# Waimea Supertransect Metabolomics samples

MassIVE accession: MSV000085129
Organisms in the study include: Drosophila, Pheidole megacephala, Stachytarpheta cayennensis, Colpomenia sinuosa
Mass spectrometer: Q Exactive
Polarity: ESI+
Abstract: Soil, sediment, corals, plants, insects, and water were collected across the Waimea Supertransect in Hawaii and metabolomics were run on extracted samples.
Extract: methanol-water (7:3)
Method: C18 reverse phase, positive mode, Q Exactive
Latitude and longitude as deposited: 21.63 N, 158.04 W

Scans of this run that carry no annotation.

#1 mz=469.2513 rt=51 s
m/z: 87.0925 I: 144 | m/z: 175.0343 I: 531 | m/z: 317.2104 I: 42 | m/z: 339.1913 I: 1000

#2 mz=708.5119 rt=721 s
m/z: 88.0486 I: 39 | m/z: 99.0118 I: 35 | m/z: 308.0375 I: 67 | m/z: 308.0693 I: 46 | m/z: 318.9398 I: 42
m/z: 327.0789 I: 114 | m/z: 383.1408 I: 253 | m/z: 386.0156 I: 44 | m/z: 436.0533 I: 41 | m/z: 439.2041 I: 530
m/z: 495.2668 I: 1000 | m/z: 551.3290 I: 537 | m/z: 607.3923 I: 565 | m/z: 663.4558 I: 368

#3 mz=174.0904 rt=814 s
m/z: 92.0375 I: 647 | m/z: 106.0533 I: 78 | m/z: 117.9061 I: 49 | m/z: 132.0554 I: 43 | m/z: 133.0636 I: 597
m/z: 147.0681 I: 57 | m/z: 147.0795 I: 170 | m/z: 174.0903 I: 1000
